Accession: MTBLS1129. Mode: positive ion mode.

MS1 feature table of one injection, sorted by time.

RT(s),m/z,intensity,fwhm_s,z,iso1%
279,605.551,3.5e3,13,1,42
279,250.177,2.1e4,7,-,-
279,219.896,3.7e3,4,-,-
279,236.999,5.4e3,8,-,-
280,279.092,1.1e4,16,-,-
280,351.212,3.4e3,3,-,-
280,301.073,6.5e3,47,-,-
280,357.203,4.9e3,9,-,-
280,126.991,5.1e3,16,-,-
280,229.139,3.2e3,8,-,-
281,309.202,3.2e3,5,-,-
281,103.955,3.2e3,4,-,-
282,405.225,4.4e3,3,-,-
282,271.188,1.7e4,3,-,-
282,218.151,5.0e3,3,-,-
283,277.216,1.5e4,2,1,17
283,335.218,9.5e3,3,-,-
283,351.183,4.4e3,3,-,-
283,128.950,1.5e4,233,-,-
283,247.176,9.0e3,3,-,-
283,259.124,7.1e3,4,-,-
283,255.942,1.1e4,2,-,-
283,259.120,7.4e3,3,-,-
283,257.975,3.5e3,4,-,-
283,127.574,3.2e3,3,-,-
284,292.150,2.0e4,3,1,14
284,583.253,3.4e3,2,1,44
285,237.002,6.1e3,2,-,-
285,401.229,1.6e4,3,1,20
285,156.040,9.5e3,156,-,-
285,147.035,4.9e3,210,-,-
286,158.961,1.1e4,170,-,-
286,359.291,5.3e3,1,-,-
286,206.190,3.8e3,3,-,-
286,261.110,3.4e3,6,-,-
287,299.201,3.2e3,4,-,-
287,317.209,4.5e3,14,-,-
287,405.224,3.4e3,4,-,-
288,219.899,3.9e3,27,-,-
288,375.212,8.7e3,10,1,24
289,570.266,1.2e4,3,1,36
289,257.975,3.4e3,9,-,-
289,359.219,1.4e4,3,1,23
290,355.262,4.7e3,3,-,-
290,353.156,1.3e4,3,1,16
290,126.994,5.0e3,3,-,-
290,509.275,4.4e3,3,1,31
290,229.139,3.2e3,5,-,-
291,265.103,1.5e4,3,-,-
291,277.178,1.2e4,3,-,-
291,320.124,5.0e3,2,-,-
292,475.241,5.0e3,3,-,-
292,126.990,5.0e3,3,-,-
292,365.275,4.3e3,3,-,-
292,240.232,3.7e3,3,-,-
292,270.185,6.3e3,3,-,-
292,177.952,4.7e3,16,-,-
292,255.157,5.2e3,2,-,-
292,605.552,3.9e3,6,-,-
293,218.977,3.1e3,3,-,-
293,225.911,3.8e3,63,-,-
294,215.093,5.2e3,139,-,-
294,218.151,5.1e3,2,-,-
294,350.140,4.4e3,4,-,-
294,272.933,8.2e3,12,-,-
294,171.138,3.7e3,3,-,-
294,391.244,1.1e4,2,1,23
294,237.002,5.1e3,5,-,-
295,236.999,5.4e3,25,-,-
295,283.206,5.2e3,3,-,-
295,301.215,2.0e4,4,1,22
295,318.300,3.7e3,2,-,-
296,255.942,1.2e4,12,-,-
297,359.219,2.4e4,3,1,21
297,393.191,3.9e3,2,-,-
298,208.943,6.5e3,175,-,-
298,73.532,4.7e3,265,-,-
298,393.197,3.8e3,4,-,-
299,299.197,7.3e3,3,1,20
299,357.201,6.6e3,3,-,-
299,385.301,6.0e3,3,-,-
299,149.022,3.4e3,2,-,-
299,218.151,5.4e3,5,-,-
299,282.903,3.9e3,6,-,-
300,82.014,6.7e3,224,-,-
300,126.992,5.1e3,9,-,-
300,103.955,4.0e3,19,-,-
301,198.939,1.8e4,1,-,-
301,316.054,1.3e4,1,-,-
301,231.907,1.0e4,94,-,-
301,151.034,9.6e3,112,-,-
301,280.094,6.2e3,3,-,-
301,192.940,5.7e3,2,-,-
301,100.110,4.6e3,2,-,-
301,77.037,3.7e3,2,-,-
301,216.949,3.4e3,96,-,-
301,301.216,2.2e4,4,1,21
301,319.226,8.3e3,4,-,-
301,126.102,3.9e3,113,-,-
301,218.974,3.8e3,2,-,-
301,179.091,3.4e3,4,-,-
301,110.008,1.7e4,280,-,-
301,260.238,4.0e3,3,-,-
301,254.246,3.2e3,3,-,-
302,391.246,1.9e4,3,1,22
302,317.210,9.8e3,4,-,-
302,272.933,7.8e3,3,-,-
302,357.202,1.2e4,3,1,21
303,229.139,4.0e3,15,-,-
303,257.975,3.4e3,2,-,-
304,115.961,5.3e3,102,-,-
305,335.219,7.9e3,8,1,22
305,295.226,5.7e3,3,1,19
305,375.213,1.7e4,3,-,-
305,272.936,8.1e3,8,-,-
305,277.216,5.5e3,4,-,-
305,443.233,4.2e3,3,-,-
306,290.152,1.1e4,3,1,28
306,389.229,6.8e3,3,1,25
306,116.052,9.1e3,2,-,-
306,526.199,1.3e4,2,1,26
306,255.945,1.1e4,4,-,-
306,218.151,6.6e3,8,-,-
306,491.457,5.2e3,3,-,-
307,495.227,8.2e3,3,1,20
307,256.958,3.4e3,3,-,-
308,318.105,1.5e4,5,1,16
308,156.040,9.2e3,87,-,-
308,254.249,1.5e4,3,-,-
308,126.991,5.2e3,9,-,-
308,98.961,4.4e3,55,-,-
309,255.942,1.1e4,4,-,-
309,433.281,5.1e3,4,-,-
310,348.988,7.8e3,4,1,11
310,378.310,5.0e3,3,1,26
310,329.003,4.1e3,4,-,-
310,368.277,3.6e3,2,-,-
310,186.184,3.4e3,5,-,-
310,177.953,5.0e3,11,-,-
310,251.000,3.7e3,2,-,-
310,388.302,4.8e3,2,-,-
311,388.306,4.2e3,3,-,-
311,327.177,9.4e3,3,1,20
311,272.933,8.2e3,14,-,-
311,256.299,7.8e3,3,-,-
311,419.245,3.3e3,4,-,-
312,256.954,3.6e3,4,-,-
312,419.238,3.6e3,3,-,-
312,282.903,4.2e3,12,-,-
312,407.240,1.8e4,3,1,21
312,228.270,5.8e3,3,-,-
312,134.117,6.0e3,265,-,-
312,229.142,3.9e3,7,-,-
312,125.087,3.1e3,5,-,-
313,391.186,3.4e3,5,-,-
313,344.280,5.9e3,2,-,-
314,255.945,1.1e4,5,-,-
314,218.151,5.2e3,4,-,-
315,218.148,5.7e3,2,-,-
315,375.186,1.3e4,2,1,21
315,188.096,6.0e3,3,2,25
315,237.002,4.7e3,3,-,-
315,186.184,3.9e3,3,-,-
315,179.091,3.3e3,3,-,-
316,301.215,1.7e4,4,1,19
316,319.225,1.5e4,4,1,18
316,337.236,9.6e3,3,1,21
316,238.216,5.9e3,3,-,-
317,272.936,7.4e3,4,-,-
317,383.216,6.6e3,4,-,-
317,433.279,3.7e3,3,-,-
317,349.193,3.6e3,4,-,-
317,236.999,5.2e3,6,-,-
319,357.202,2.4e4,3,1,21
319,281.264,5.8e3,3,-,-
319,277.216,8.7e3,3,-,-
319,298.275,5.0e3,3,-,-
319,159.100,3.7e3,3,-,-
319,391.244,7.5e3,3,1,21
319,369.309,4.8e3,2,1,25
320,126.990,5.5e3,4,-,-
320,324.234,4.9e3,3,-,-
320,209.191,3.5e3,4,-,-
320,317.209,6.4e3,5,1,18
321,603.536,3.6e3,8,-,-
321,168.029,5.7e3,3,-,-
321,239.161,3.8e3,1,-,-
321,256.954,3.7e3,16,-,-
321,177.955,3.9e3,3,-,-
322,453.173,4.2e3,2,-,-
323,627.529,4.0e3,5,-,-
323,255.153,5.3e3,3,-,-
323,362.264,4.9e3,3,1,19
323,236.999,4.9e3,7,-,-
323,290.155,4.5e3,3,-,-
323,229.139,4.0e3,20,-,-
324,177.951,4.4e3,27,-,-
324,279.233,3.7e3,4,-,-
324,219.896,3.3e3,3,-,-
324,358.292,4.4e3,3,-,-
